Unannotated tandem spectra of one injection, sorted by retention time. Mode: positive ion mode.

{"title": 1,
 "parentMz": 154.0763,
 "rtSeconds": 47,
 "moz": [96.033, 105.036, 114.044, 115.005, 115.969, 119.093, 125.004, 125.055, 151.025, 154.076],
 "ab": [110, 102, 74, 140, 124, 75, 64, 190, 136, 999]}

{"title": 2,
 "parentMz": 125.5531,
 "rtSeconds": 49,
 "moz": [78.997, 97.009, 115.007, 119.003],
 "ab": [999, 505, 585, 446]}

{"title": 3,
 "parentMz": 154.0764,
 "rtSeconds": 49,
 "moz": [87.028, 96.032, 105.038, 112.991, 114.045, 115.011, 125.055, 133.021, 136.106, 154.076],
 "ab": [105, 39, 125, 66, 124, 70, 88, 79, 51, 999]}

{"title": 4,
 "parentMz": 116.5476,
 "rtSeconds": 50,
 "moz": [105.035, 115.009],
 "ab": [999, 906]}

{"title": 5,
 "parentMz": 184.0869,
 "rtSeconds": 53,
 "moz": [99.076, 113.965, 117.040, 126.045, 133.982, 135.048, 154.074, 159.972, 166.982, 184.084],
 "ab": [173, 271, 375, 999, 175, 243, 494, 514, 195, 982]}

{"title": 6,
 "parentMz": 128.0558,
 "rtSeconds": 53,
 "moz": [96.022, 99.005, 105.039, 106.043, 114.044, 117.047, 123.051],
 "ab": [331, 244, 881, 286, 999, 598, 362]}

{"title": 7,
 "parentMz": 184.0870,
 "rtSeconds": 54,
 "moz": [90.945, 100.989, 104.029, 113.040, 117.035, 126.044, 135.053, 155.070, 159.972, 184.086],
 "ab": [128, 156, 167, 137, 317, 928, 179, 134, 217, 999]}

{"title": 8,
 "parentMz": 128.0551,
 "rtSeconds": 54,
 "moz": [87.028, 96.048, 105.037, 112.074, 114.044, 114.105, 115.005, 116.997, 117.049],
 "ab": [91, 130, 550, 163, 999, 109, 131, 79, 161]}

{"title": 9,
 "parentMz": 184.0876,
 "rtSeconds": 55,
 "moz": [90.951, 104.030, 111.948, 125.961, 126.044, 135.047, 154.073, 159.967, 167.997, 184.085],
 "ab": [94, 118, 106, 97, 999, 115, 160, 100, 66, 865]}

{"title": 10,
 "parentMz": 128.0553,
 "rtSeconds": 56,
 "moz": [87.026, 96.033, 105.039, 106.041, 111.041, 114.045, 115.005, 118.056, 123.047, 128.057],
 "ab": [180, 226, 999, 62, 253, 769, 602, 251, 185, 162]}

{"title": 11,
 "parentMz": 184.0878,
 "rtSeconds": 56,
 "moz": [95.025, 116.970, 117.039, 118.041, 126.044, 131.979, 159.970, 160.963, 166.955, 184.086],
 "ab": [162, 38, 352, 105, 999, 95, 122, 59, 103, 409]}

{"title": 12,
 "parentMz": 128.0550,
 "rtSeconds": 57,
 "moz": [87.029, 105.038, 114.046, 115.006, 116.920, 116.992, 123.048, 126.051, 128.053],
 "ab": [192, 183, 999, 182, 40, 20, 50, 208, 155]}

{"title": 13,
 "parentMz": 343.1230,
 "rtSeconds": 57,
 "moz": [173.049, 191.058, 209.066, 211.023, 227.039, 245.049, 248.042, 307.142, 308.131, 343.119],
 "ab": [176, 232, 186, 140, 301, 206, 104, 999, 105, 335]}

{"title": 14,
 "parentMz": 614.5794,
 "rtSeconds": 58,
 "moz": [153.869, 154.074, 228.838, 307.149, 309.885, 416.954, 525.665, 547.530, 548.045, 556.527],
 "ab": [423, 999, 428, 418, 543, 500, 519, 946, 495, 619]}

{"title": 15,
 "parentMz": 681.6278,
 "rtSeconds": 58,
 "moz": [154.076, 191.062, 307.146, 547.531, 548.031, 548.372, 548.531, 556.536, 584.044, 614.585],
 "ab": [999, 98, 334, 840, 187, 84, 140, 193, 96, 231]}

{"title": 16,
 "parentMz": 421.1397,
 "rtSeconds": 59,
 "moz": [157.086, 191.060, 193.054, 211.068, 217.104, 241.039, 287.041, 303.077, 305.052, 421.139],
 "ab": [176, 147, 140, 305, 190, 211, 552, 109, 999, 146]}

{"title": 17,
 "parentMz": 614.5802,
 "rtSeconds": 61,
 "moz": [154.074, 189.046, 191.066, 209.073, 307.146, 376.390, 460.847, 547.533, 548.034, 556.533],
 "ab": [999, 352, 183, 211, 271, 166, 176, 647, 314, 227]}

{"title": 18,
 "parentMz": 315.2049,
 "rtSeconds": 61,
 "moz": [235.113, 235.144, 238.143, 281.148, 293.154, 294.157, 298.175, 313.108, 313.154, 315.203],
 "ab": [164, 258, 168, 141, 713, 164, 999, 192, 167, 433]}

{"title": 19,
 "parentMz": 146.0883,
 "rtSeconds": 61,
 "moz": [100.072, 108.056, 115.969, 118.063, 124.976, 128.018, 135.054, 146.088],
 "ab": [344, 276, 124, 55, 313, 313, 303, 999]}

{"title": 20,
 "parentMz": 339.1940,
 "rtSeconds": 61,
 "moz": [175.117, 188.072, 189.077, 203.076, 205.098, 206.100, 257.137, 294.170, 307.149, 322.246],
 "ab": [54, 999, 101, 109, 737, 217, 58, 66, 52, 64]}

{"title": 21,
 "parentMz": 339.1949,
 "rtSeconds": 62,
 "moz": [144.078, 146.060, 188.070, 189.074, 205.098, 206.102, 222.092, 241.039, 274.153, 321.123],
 "ab": [72, 133, 858, 90, 999, 117, 45, 52, 47, 50]}

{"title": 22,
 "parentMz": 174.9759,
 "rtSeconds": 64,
 "moz": [84.957, 114.046, 125.055, 133.054, 135.099, 154.077, 156.976, 158.002, 163.077, 174.974],
 "ab": [69, 82, 129, 91, 85, 999, 98, 154, 82, 533]}

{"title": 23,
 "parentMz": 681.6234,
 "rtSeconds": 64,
 "moz": [154.075, 191.061, 209.082, 267.113, 307.143, 395.790, 498.456, 539.995, 547.536, 556.534],
 "ab": [514, 122, 121, 125, 299, 150, 146, 122, 999, 345]}

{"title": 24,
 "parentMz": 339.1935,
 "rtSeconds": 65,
 "moz": [146.059, 159.094, 188.070, 189.072, 203.080, 205.099, 206.096, 272.903, 306.163, 337.106],
 "ab": [129, 56, 900, 105, 53, 999, 139, 49, 57, 48]}

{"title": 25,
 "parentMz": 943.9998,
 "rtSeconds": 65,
 "moz": [157.089, 345.113, 404.001, 572.295, 586.910, 671.658, 696.290, 760.919, 872.790, 943.991],
 "ab": [218, 79, 82, 86, 38, 100, 85, 106, 37, 999]}

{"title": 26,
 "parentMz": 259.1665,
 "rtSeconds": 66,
 "moz": [157.087, 158.125, 189.048, 191.058, 199.068, 209.076, 219.063, 237.059, 241.163, 259.166],
 "ab": [148, 94, 67, 66, 64, 63, 114, 196, 101, 999]}

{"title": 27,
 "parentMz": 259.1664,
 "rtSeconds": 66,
 "moz": [147.117, 158.113, 219.058, 234.944, 237.080, 241.152, 249.059, 257.080, 259.163],
 "ab": [94, 29, 144, 37, 76, 173, 27, 63, 999]}

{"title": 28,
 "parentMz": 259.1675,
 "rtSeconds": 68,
 "moz": [218.006, 219.099, 233.069, 234.957, 236.012, 237.063, 241.153, 242.172, 243.015, 259.166],
 "ab": [100, 132, 92, 151, 91, 471, 137, 110, 125, 999]}

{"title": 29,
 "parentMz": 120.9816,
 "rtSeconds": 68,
 "moz": [84.960, 102.973, 103.974, 120.980],
 "ab": [999, 178, 89, 356]}

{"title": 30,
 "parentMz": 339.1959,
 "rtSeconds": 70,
 "moz": [137.060, 188.071, 189.074, 205.097, 207.103, 228.150, 243.052, 296.110, 303.193, 320.289],
 "ab": [119, 999, 81, 378, 81, 79, 102, 115, 78, 93]}

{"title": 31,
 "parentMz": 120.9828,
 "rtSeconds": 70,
 "moz": [84.961, 90.997, 97.027, 102.970, 120.982],
 "ab": [603, 42, 244, 957, 999]}

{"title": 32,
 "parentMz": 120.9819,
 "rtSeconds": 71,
 "moz": [79.026, 84.960, 102.972, 120.981],
 "ab": [71, 999, 330, 659]}

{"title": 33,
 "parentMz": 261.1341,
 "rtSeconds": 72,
 "moz": [132.102, 157.081, 165.010, 191.058, 198.126, 217.956, 219.053, 237.067, 238.906, 261.132],
 "ab": [94, 109, 63, 63, 102, 43, 86, 317, 41, 999]}

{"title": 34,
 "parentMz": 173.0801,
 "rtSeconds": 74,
 "moz": [84.960, 116.050, 130.975, 134.060, 150.011, 154.074, 155.066, 169.057, 173.078],
 "ab": [175, 136, 165, 222, 138, 198, 237, 35, 999]}

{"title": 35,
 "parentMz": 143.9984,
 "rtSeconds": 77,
 "moz": [78.997, 84.956, 99.005, 125.971, 138.992, 144.001],
 "ab": [400, 999, 385, 523, 442, 366]}

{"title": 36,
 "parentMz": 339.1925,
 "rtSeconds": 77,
 "moz": [121.040, 188.071, 189.072, 189.101, 198.084, 205.096, 270.026, 291.106, 314.909, 321.171],
 "ab": [158, 999, 106, 123, 140, 461, 141, 125, 144, 117]}

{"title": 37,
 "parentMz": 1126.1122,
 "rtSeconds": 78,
 "moz": [188.070, 188.108, 203.080, 205.099, 206.104, 764.675, 853.892, 921.929, 922.005, 923.015],
 "ab": [533, 35, 32, 999, 54, 52, 35, 36, 434, 109]}

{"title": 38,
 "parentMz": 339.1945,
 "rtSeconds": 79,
 "moz": [102.091, 181.028, 188.072, 205.098, 207.078, 295.050, 309.906, 311.011, 326.392, 337.109],
 "ab": [132, 160, 800, 999, 132, 118, 149, 216, 183, 214]}

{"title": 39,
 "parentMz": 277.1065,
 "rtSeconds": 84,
 "moz": [170.145, 191.063, 194.906, 209.086, 219.058, 234.986, 237.061, 251.084, 266.978, 277.105],
 "ab": [98, 87, 64, 91, 239, 88, 93, 80, 72, 999]}

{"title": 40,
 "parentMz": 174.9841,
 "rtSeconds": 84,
 "moz": [116.977, 133.035, 154.059, 157.028, 158.054, 163.024, 167.166, 174.982],
 "ab": [146, 84, 230, 94, 205, 194, 121, 999]}

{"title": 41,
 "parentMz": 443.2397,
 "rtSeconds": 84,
 "moz": [188.073, 205.099, 222.011, 239.153, 240.146, 285.198, 306.869, 375.059, 426.240, 432.115],
 "ab": [813, 999, 286, 743, 426, 317, 271, 305, 393, 268]}

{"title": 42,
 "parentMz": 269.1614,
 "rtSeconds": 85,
 "moz": [101.060, 157.083, 164.094, 201.072, 229.212, 234.955, 239.143, 247.171, 254.127, 269.164],
 "ab": [126, 152, 95, 97, 148, 105, 145, 92, 96, 999]}

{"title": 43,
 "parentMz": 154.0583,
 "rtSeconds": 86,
 "moz": [125.002, 136.076, 145.013, 154.057],
 "ab": [227, 259, 257, 999]}

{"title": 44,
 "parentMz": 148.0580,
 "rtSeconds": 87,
 "moz": [118.998, 126.042, 128.988, 130.013, 139.051, 139.868, 145.019],
 "ab": [39, 335, 86, 190, 999, 44, 130]}

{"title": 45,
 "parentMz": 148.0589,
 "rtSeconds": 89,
 "moz": [84.978, 113.037, 117.042, 121.028, 126.047, 135.048, 138.051, 139.051, 145.015, 148.058],
 "ab": [95, 204, 421, 91, 216, 173, 156, 999, 57, 468]}

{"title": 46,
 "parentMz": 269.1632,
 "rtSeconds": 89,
 "moz": [89.057, 133.094, 145.089, 157.085, 183.115, 218.986, 222.932, 232.930, 234.954, 269.160],
 "ab": [264, 293, 360, 314, 163, 149, 178, 151, 204, 999]}

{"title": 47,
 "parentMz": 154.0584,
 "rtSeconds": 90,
 "moz": [93.036, 136.077, 141.058, 154.055],
 "ab": [362, 284, 486, 999]}

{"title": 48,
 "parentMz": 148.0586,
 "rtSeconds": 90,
 "moz": [95.027, 105.037, 128.968, 129.963, 130.013, 139.052, 140.058, 148.058],
 "ab": [208, 513, 171, 196, 27, 999, 260, 689]}

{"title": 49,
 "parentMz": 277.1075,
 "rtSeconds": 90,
 "moz": [169.088, 208.054, 234.957, 237.065, 257.244, 258.866, 259.253, 270.879, 275.114, 277.107],
 "ab": [51, 45, 50, 105, 49, 53, 41, 53, 67, 999]}

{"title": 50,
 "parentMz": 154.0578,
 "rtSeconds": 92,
 "moz": [106.993, 119.047, 132.051, 141.044, 154.057],
 "ab": [633, 366, 587, 332, 999]}

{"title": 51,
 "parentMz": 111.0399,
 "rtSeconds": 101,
 "moz": [79.015, 88.023, 97.026, 109.035],
 "ab": [311, 923, 942, 999]}

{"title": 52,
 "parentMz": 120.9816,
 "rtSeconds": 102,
 "moz": [79.022, 84.961, 102.971, 120.982],
 "ab": [186, 999, 412, 304]}

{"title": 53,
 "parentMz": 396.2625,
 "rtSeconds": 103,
 "moz": [95.082, 158.114, 159.119, 180.097, 236.130, 239.153, 269.126, 296.834, 307.872, 379.207],
 "ab": [246, 999, 238, 230, 208, 869, 225, 273, 238, 254]}

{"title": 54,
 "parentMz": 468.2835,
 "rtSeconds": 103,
 "moz": [112.105, 229.151, 230.145, 231.170, 231.200, 248.065, 388.896, 399.874, 425.134, 450.393],
 "ab": [145, 999, 707, 250, 225, 166, 144, 166, 152, 149]}

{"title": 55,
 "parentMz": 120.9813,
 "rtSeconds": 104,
 "moz": [79.016, 84.961, 86.976, 99.068, 102.975, 109.056, 120.981],
 "ab": [66, 903, 48, 88, 999, 92, 833]}

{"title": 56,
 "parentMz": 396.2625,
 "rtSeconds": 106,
 "moz": [141.089, 158.117, 168.065, 175.025, 239.149, 240.156, 326.160, 341.850, 351.150, 396.261],
 "ab": [150, 999, 144, 147, 942, 246, 149, 154, 263, 339]}

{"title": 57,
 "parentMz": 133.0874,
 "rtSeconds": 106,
 "moz": [89.058, 90.976, 124.973, 133.084],
 "ab": [262, 49, 353, 999]}

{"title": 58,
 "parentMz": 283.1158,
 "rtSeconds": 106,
 "moz": [126.024, 151.022, 193.063, 239.148, 251.085, 263.107, 263.750, 263.908, 264.112, 272.105],
 "ab": [122, 115, 152, 144, 116, 999, 127, 110, 184, 114]}

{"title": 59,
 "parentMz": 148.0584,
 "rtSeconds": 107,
 "moz": [114.042, 114.973, 117.039, 126.047, 130.005, 133.020, 135.051, 139.052, 142.997, 148.058],
 "ab": [158, 71, 134, 124, 62, 86, 81, 999, 79, 292]}

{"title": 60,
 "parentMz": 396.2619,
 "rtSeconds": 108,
 "moz": [95.086, 158.118, 158.199, 159.123, 189.049, 239.151, 240.155, 304.053, 311.325, 372.862],
 "ab": [148, 999, 109, 100, 70, 424, 134, 67, 111, 68]}

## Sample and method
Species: Homo sapiens
Acquired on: maXis
Sample: extract: ethanol-water 1:1; method: C18 reverse phase, ESI positive, maXis; clinical group: healthy; material: facial skin swab
Project: Shiseido skin samples
Accession: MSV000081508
